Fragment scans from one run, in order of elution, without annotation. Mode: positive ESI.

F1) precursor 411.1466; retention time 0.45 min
231.0833 100.0
203.0521 20.0
229.0306 19.2
232.0871 9.0

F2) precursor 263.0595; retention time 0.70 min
114.0068 100.0
140.0042 82.1
126.0075 27.5
208.9951 24.9
168.0172 24.1
154.0179 23.4
100.0097 20.6
177.0084 20.5
182.0330 19.5
190.9845 18.0
128.0224 15.5
123.0134 15.0
105.0037 13.7
195.0195 12.6
149.0087 12.1
172.9763 11.6
158.9989 10.9
237.0288 10.3
128.9843 10.1
100.9914 8.7
104.0129 8.7
163.0064 8.4

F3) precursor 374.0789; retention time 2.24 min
163.0380 100.0
273.0266 26.6
135.0431 23.1
164.0416 16.9
145.0279 13.1
117.0345 8.9
231.0177 8.4
161.0117 8.1
255.0146 7.2
189.0028 6.7
215.0537 5.7
213.0083 5.6
237.0072 4.7
142.9993 4.5
187.0260 4.2
249.0265 3.9
112.9915 3.8
165.0450 3.7
185.0179 3.7
124.9903 3.6

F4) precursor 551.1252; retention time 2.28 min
163.0385 100.0
164.0421 13.2
429.0714 13.2
195.0876 11.8
273.0266 7.4
411.0562 7.1
249.0247 5.8
145.0282 5.1
393.0492 4.6
369.0468 4.2
387.0567 3.5
374.0785 3.1

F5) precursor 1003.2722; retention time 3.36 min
331.0810 100.0
493.1338 78.1
494.1385 18.3
332.0839 15.3
495.1390 4.6

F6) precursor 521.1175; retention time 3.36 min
317.0674 100.0
331.0834 97.0
318.0691 25.9
207.1399 23.6
423.0609 19.9
332.0843 16.7
380.0357 14.1
405.0451 10.9
441.0855 9.2
405.0871 6.5
135.1156 5.4
406.0498 5.2
189.1268 4.9

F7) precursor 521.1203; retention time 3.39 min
317.0650 100.0
331.0833 36.0
318.0677 19.4
423.0572 10.0
332.0790 7.1
405.0461 6.1
380.0422 4.3
149.0975 3.9
195.0259 3.6
395.0315 3.5

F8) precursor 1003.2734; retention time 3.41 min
331.0798 100.0
493.1339 46.2
332.0838 28.7
494.1361 17.7
303.0491 13.2
507.1128 11.7
463.1278 10.5
508.1151 5.5
495.1420 4.6
333.0905 3.5
633.1285 3.2

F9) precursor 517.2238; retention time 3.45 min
317.0638 100.0
517.2227 16.8
385.0585 14.9
331.0829 14.0
318.0656 12.4
149.0964 6.6
302.0412 5.1
386.0573 4.4
207.1355 4.0
363.0902 3.3

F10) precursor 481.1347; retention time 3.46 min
181.0498 100.0
317.0641 21.9
349.0949 14.5
331.0784 14.0
139.0374 11.9
223.0581 11.9
182.0536 10.2
195.0296 9.5
318.0681 4.3
353.0645 4.2
177.0167 4.2
350.0997 4.1
224.0625 3.6
140.0431 3.1
332.0853 3.1

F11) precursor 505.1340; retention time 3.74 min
301.0695 100.0
302.0732 15.3
303.0462 11.6
286.0495 5.1

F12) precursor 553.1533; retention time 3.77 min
181.0490 100.0
223.0582 43.8
349.0947 18.2
195.0281 10.1
139.0367 8.7
331.0866 8.0
182.0535 8.0
247.0631 7.4
224.0638 6.1
332.0831 5.9
195.0661 5.3
109.0294 5.2
315.0546 5.2

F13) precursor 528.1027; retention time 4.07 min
439.0558 100.0
347.0752 91.8
368.0486 70.5
369.0560 56.8
185.0407 52.8
421.0449 47.8
440.0601 25.0
348.0808 17.6
422.0422 16.6
403.0383 11.2
525.2340 8.7
447.0814 7.3
181.0539 7.2

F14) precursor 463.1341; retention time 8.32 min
299.0629 100.0
223.0615 97.9
225.0419 60.3
300.0636 24.7
226.0424 23.6
281.0529 23.0
301.0625 21.9
285.0120 20.0
355.0660 20.0

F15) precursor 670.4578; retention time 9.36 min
670.4537 100.0
575.5063 35.7
667.4020 10.9
576.5173 10.9
573.4851 7.9
311.2957 6.8
622.0253 5.4

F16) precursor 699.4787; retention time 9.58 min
699.4785 100.0
384.3288 19.7
599.5023 13.4
401.3517 11.1
600.5017 10.9
385.3323 8.5
665.5970 8.3
95.0878 7.1
601.5164 6.0
576.5044 5.6
603.5387 5.1
696.4745 5.1
602.5171 4.5
155.0169 4.4

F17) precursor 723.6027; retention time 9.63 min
723.6033 100.0
599.4957 4.6
595.4725 3.0
597.4819 2.2
720.4666 2.1
600.4910 1.8
246.2281 1.6
721.4024 1.5

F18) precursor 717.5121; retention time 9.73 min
575.5024 100.0
576.5076 46.3
577.5139 13.7
263.2376 7.3
505.3289 7.3
563.3826 6.8
621.4202 5.7
313.2657 5.6
239.2319 5.5
595.4728 5.4
306.2785 5.3
389.2517 5.3
621.5068 4.8
599.4913 4.3
233.1751 4.2
679.4634 4.2
109.1024 4.1
447.2969 4.1
331.2013 4.0

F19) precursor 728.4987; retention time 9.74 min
728.4989 100.0
599.5046 11.8
600.4975 4.3
601.5196 4.2
184.0704 3.3

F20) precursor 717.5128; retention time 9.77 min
575.5040 100.0
576.5055 47.0
577.5119 17.7
117.0921 14.8
447.2924 13.9
306.2843 9.1
505.3323 8.7
157.1041 8.5
313.2711 7.2
175.1325 7.1
679.4557 6.4
109.1026 6.3
389.2521 6.1
563.3788 6.1
621.4051 5.5
680.4622 5.3
599.5032 5.1
115.0774 5.0
263.2361 4.6
81.0686 4.5

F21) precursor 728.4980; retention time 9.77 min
728.4964 100.0
337.1043 10.9
599.5070 9.0
263.2365 3.0
601.5036 2.9
600.5004 2.3
563.3776 2.3

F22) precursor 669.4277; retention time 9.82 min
669.4297 100.0
575.5007 32.4
667.4073 19.6
646.4274 6.3
646.9255 5.5
263.2329 5.1
576.5014 5.0
475.2945 3.8
239.2373 3.3

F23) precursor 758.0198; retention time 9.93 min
184.0730 100.0
758.0187 40.4
575.5047 39.1
576.5078 10.6
185.0779 7.4
755.4596 5.3
239.2359 4.7
756.4996 4.0
756.4575 3.3

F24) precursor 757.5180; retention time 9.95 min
184.0731 100.0
757.5174 70.1
575.5055 33.5
576.5045 12.9
755.4535 6.7
617.5528 6.0
631.5651 4.1
239.2372 3.2

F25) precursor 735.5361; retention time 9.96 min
184.0738 100.0
117.0914 81.0
233.1792 48.4
575.5033 46.8
108.0861 42.5
87.0444 41.7
175.1280 40.1
597.4882 38.9
137.1078 37.3
157.1201 31.7
337.2779 31.7

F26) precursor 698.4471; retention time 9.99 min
698.4523 100.0
599.5059 20.3
575.5058 15.2
573.4890 14.0
601.5168 9.0
574.4884 8.1
597.4937 7.9
600.5060 7.2
598.4862 6.6
337.2685 6.4
695.4606 5.8
675.4504 5.3
263.2397 5.2
339.2849 4.4
602.5269 4.1
261.2208 3.9
603.5371 3.1
95.0857 3.0
120.9641 2.9
576.5051 2.8
313.2790 2.6
163.1497 2.6

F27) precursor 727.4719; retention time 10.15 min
727.4704 100.0
599.5031 20.7
600.5126 6.8
704.4700 4.5
263.2354 3.7
601.5219 3.3
337.2740 2.9
705.4666 2.9
417.2426 2.8
183.0410 2.5
589.5187 2.5
704.9796 2.1
200.1204 2.1
95.0878 2.0

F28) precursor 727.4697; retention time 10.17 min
727.4720 100.0
599.4991 23.8
600.5040 9.8
704.4612 6.8
589.5199 5.7
704.9741 4.9
601.5153 3.9
263.2348 3.9
337.2761 2.5
598.4873 2.5
107.0823 2.5
161.1340 2.5
724.4991 2.4
725.4633 2.3
338.2806 2.2

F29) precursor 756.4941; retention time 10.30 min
756.4919 100.0
184.0731 58.6
575.5026 37.2
576.5081 9.9
573.4868 6.5
733.4890 6.2
631.5681 5.6
185.0774 3.9
337.2695 3.5
313.2635 3.5
574.4839 3.4
475.2848 3.1
350.2706 2.7
649.4131 2.6
733.9968 2.6
734.4853 2.6
617.5398 2.0
632.5652 2.0
239.2337 1.9
707.4517 1.9
104.1086 1.8

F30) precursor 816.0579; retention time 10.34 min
184.0726 100.0
816.0616 68.0
812.6166 8.8
813.6201 7.7
185.0755 7.1
814.5442 6.3
337.1057 5.7
688.6270 3.8
687.6227 3.5

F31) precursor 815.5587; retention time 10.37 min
184.0728 100.0
815.5590 86.0
812.6177 11.4
185.0752 8.7
687.6232 6.1
813.6210 5.9
688.6221 3.4

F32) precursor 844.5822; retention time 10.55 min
844.5804 100.0
505.3271 2.6
563.3792 2.6
447.3065 2.6
186.1262 1.8
737.4982 1.8
175.1326 1.7
184.0701 1.7
679.4648 1.6
757.5051 1.5
795.5399 1.5
573.4694 1.4
659.5919 1.4

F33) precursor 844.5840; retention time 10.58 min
844.5828 100.0
447.2985 2.8
505.3303 2.8
563.3730 1.9
233.1748 1.8
679.4517 1.7
175.1345 1.7
659.5992 1.7
157.1043 1.3
115.0759 1.3
622.4189 1.2

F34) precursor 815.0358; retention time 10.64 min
815.0352 100.0
184.0724 69.0
812.6148 10.2
688.6283 6.5
687.6158 5.9
185.0782 5.6
417.2442 4.4
791.5234 4.0
87.0460 3.3
533.3246 3.2
475.2930 2.9
792.0325 2.8
686.6032 2.7
591.3697 2.5

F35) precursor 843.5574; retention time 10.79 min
843.5559 100.0
707.4531 3.5
820.5614 2.9
649.4087 2.7
533.3240 2.5
841.0627 2.4
591.3699 2.3
233.1770 2.3
650.4163 2.0
821.0601 1.9
841.5778 1.8
592.3652 1.7

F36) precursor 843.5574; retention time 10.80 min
843.5548 100.0
87.0440 2.8
475.2841 2.7
707.4542 2.6
649.4200 2.3
765.4872 2.1
823.5349 2.0
820.5571 1.9
821.0452 1.8
533.3264 1.8
821.5580 1.7
841.5833 1.5

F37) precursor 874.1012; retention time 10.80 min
874.1035 100.0
872.5824 9.3
631.5606 4.3
871.5727 4.2
737.5002 2.7
795.5437 2.6
184.0728 2.6
593.2841 2.6
621.4232 2.3
447.2950 2.2
157.1231 1.9

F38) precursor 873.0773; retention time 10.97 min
873.0801 100.0
475.2940 4.9
417.2460 3.7
871.5710 3.2
533.3260 3.0
765.4957 2.5
870.6007 2.5
87.0429 2.4
849.5732 2.4
707.4635 2.2
823.5443 2.2
359.2041 2.1
593.2748 2.0
650.4204 2.0
190.8964 1.9
591.3812 1.7
871.0837 1.7

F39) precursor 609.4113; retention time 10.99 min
609.4089 100.0
327.3450 3.9
563.5612 3.9
389.2545 3.5

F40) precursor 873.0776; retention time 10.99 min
873.0796 100.0
475.2878 3.3
591.3674 3.0
87.0456 2.7
417.2486 2.7
823.5346 2.5
631.5742 2.4
849.5565 2.3
593.2719 2.2
850.0779 2.1
870.0831 2.1
708.4559 1.9
765.4943 1.9
533.3261 1.9

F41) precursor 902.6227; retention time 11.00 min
902.6223 100.0
679.4612 3.4
505.3343 3.2
737.4982 3.0
563.3755 2.6

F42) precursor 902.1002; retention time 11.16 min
902.0966 100.0
475.2869 3.8
157.1218 3.0
649.4106 2.6
591.3726 2.3
823.5339 2.3
200.1217 2.3
899.1125 2.3
765.5003 2.2
707.4490 2.1
417.2453 2.1
878.5931 2.0
533.3348 1.9
258.1671 1.9

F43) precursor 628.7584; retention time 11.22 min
628.7597 100.0
438.2903 3.7
625.3032 3.5
625.3782 3.2

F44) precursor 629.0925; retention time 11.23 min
629.0931 100.0
447.2929 3.5
438.2957 2.7
409.2716 2.4

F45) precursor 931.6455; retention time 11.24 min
931.6419 100.0
186.1227 4.8
621.4062 3.6
679.4531 2.9
447.2891 2.4

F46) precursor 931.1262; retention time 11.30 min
931.1202 100.0
928.6365 4.7
117.0911 4.6
707.4484 3.0
649.4081 2.9
233.1731 2.8
823.5302 2.7
186.1201 2.5
843.5552 2.3
533.3213 2.2
881.5651 2.2

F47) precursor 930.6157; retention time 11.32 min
930.6166 100.0
533.3289 3.3
649.4135 2.7
928.1449 2.6
928.6432 2.5
417.2505 2.4
591.3779 2.2
87.0447 2.2
765.4955 2.1
881.5952 2.0
157.1219 2.0
707.4603 2.0
475.2892 2.0
200.1165 1.8
117.0916 1.8
738.5026 1.7

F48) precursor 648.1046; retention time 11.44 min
648.1080 100.0
337.1001 6.2
646.5936 3.1
447.2945 2.9
438.7900 2.5
632.4231 2.4
409.2650 2.4

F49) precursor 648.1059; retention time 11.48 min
648.1037 100.0
337.1054 4.5
389.2529 1.7
139.0741 1.5
438.2990 1.5
409.2562 1.5
380.7449 1.4
447.2922 1.4
563.3832 1.4
380.2438 1.4

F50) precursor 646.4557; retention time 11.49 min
380.2421 100.0
632.7589 90.3
409.2633 89.0
438.2890 79.2
632.0965 76.0
389.2497 74.7
621.4024 64.3
505.3314 61.7
117.0947 59.1
447.2903 57.8
157.1025 52.0
467.3086 49.3
563.3754 49.3

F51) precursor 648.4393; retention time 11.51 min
648.4395 100.0
337.1060 3.8
438.2917 3.5
632.0798 2.8
621.4153 2.4
563.3763 1.8
409.2642 1.8
632.4150 1.6

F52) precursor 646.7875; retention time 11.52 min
632.0886 100.0
632.4188 82.7
563.3692 65.4
438.2889 63.8
632.7582 50.8
496.3288 49.7
337.0956 49.2
394.2514 43.2
505.3378 43.2
380.2442 42.2
496.8223 42.2

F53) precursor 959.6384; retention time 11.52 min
959.6413 100.0
957.6555 4.3
823.5308 3.5
200.1238 3.5
417.2402 3.3
649.4129 3.0
475.2795 2.9
591.3796 2.4
157.1235 2.3
765.4977 2.1

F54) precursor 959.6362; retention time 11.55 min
959.6355 100.0
957.6587 5.8
157.1200 3.3
533.3197 2.9
957.1594 2.7
417.2464 2.4

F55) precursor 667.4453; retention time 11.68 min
667.4517 100.0
646.9261 4.7
651.7652 4.3
438.2876 3.9

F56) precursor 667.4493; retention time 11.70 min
667.4474 100.0
651.4271 3.6
651.7702 3.3
652.1087 2.4
665.5142 2.4
423.2823 2.1
389.2434 2.0

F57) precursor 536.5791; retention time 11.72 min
536.5772 100.0
203.0514 8.1
282.2788 7.5
381.7959 6.8
284.2984 5.3
336.8054 4.1
489.8083 4.1
354.8159 3.5
426.7961 3.4
534.5829 2.8

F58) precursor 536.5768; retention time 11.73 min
536.5772 100.0
203.0537 8.2
381.7998 6.6
426.8038 5.0
336.7992 4.8
282.2769 4.6
284.2895 4.0
471.7942 3.2
318.7919 2.8
283.2844 2.7
363.7865 2.7
415.8091 2.0

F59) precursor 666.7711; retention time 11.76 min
666.7724 100.0
652.0967 4.8
87.0453 4.6
452.2844 4.2
438.2881 4.0
409.7709 3.4
175.1340 3.4
651.7682 3.4
389.2556 3.3
503.3194 3.3

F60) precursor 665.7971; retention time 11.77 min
651.7665 100.0
467.3116 69.3
447.2980 58.9
409.2675 55.2
438.2856 54.0
389.2523 53.4
563.3809 49.1
539.8500 46.6

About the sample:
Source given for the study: food metagenome
Mass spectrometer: maXis
Sample: material: food and beverage; extract: ethanol; method: C18 RP-UHPLC, Bruker maXis Impact Q-TOF, positive mode LC-MS/MS
Dataset: Global Foodomics dataset 3500
MassIVE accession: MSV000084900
